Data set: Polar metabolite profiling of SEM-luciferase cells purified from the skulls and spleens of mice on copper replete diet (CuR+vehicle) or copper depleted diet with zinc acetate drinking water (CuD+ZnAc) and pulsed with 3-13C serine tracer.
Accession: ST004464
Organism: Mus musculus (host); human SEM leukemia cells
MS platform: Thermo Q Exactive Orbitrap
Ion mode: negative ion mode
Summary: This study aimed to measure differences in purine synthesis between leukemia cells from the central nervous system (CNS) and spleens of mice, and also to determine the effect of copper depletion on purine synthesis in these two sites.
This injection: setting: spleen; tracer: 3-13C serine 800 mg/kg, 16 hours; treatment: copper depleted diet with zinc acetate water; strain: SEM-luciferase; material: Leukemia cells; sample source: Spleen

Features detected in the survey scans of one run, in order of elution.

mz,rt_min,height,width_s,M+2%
143.963,2.85,6.9e5,13,-
876.869,2.85,6.7e5,10,-
169.008,2.85,6.4e5,11,-
149.994,2.85,6.3e5,24,-
287.998,2.87,2.1e6,13,-
79.019,2.87,1.8e6,21,-
414.921,2.87,1.3e6,20,-
127.968,2.87,1.1e6,13,-
143.951,2.87,8.1e5,7,-
187.949,2.89,2.6e6,21,-
185.961,2.89,2.5e6,13,-
105.022,2.89,2.5e6,59,-
111.991,2.89,2.2e6,11,-
155.963,2.89,1.7e6,20,-
302.967,2.91,2.8e6,21,-
291.950,2.91,2.4e6,17,-
190.970,2.91,2.3e6,15,-
143.959,2.91,1.5e6,14,-
109.987,2.91,1.1e6,17,-
404.931,2.91,1.0e6,16,-
140.972,2.91,9.4e5,15,-
167.005,2.93,2.9e6,5,-
168.967,2.93,2.3e6,26,-
181.992,2.93,2.2e6,7,-
137.978,2.93,1.8e6,15,-
343.968,2.95,1.5e6,11,-
170.980,2.97,2.2e6,23,-
382.974,2.97,1.6e6,15,-
199.991,2.97,1.2e6,7,-
619.959,2.97,9.9e5,13,-
261.991,2.99,2.6e6,9,-
320.974,2.99,1.7e6,16,-
108.009,2.99,1.1e6,10,-
109.983,3.01,3.1e6,28,-
226.009,3.01,2.7e6,6,-
178.988,3.01,1.9e6,6,-
197.983,3.02,2.9e6,11,-
290.958,3.04,2.3e6,21,-
432.922,3.06,1.4e6,11,-
247.978,3.08,2.6e6,24,-
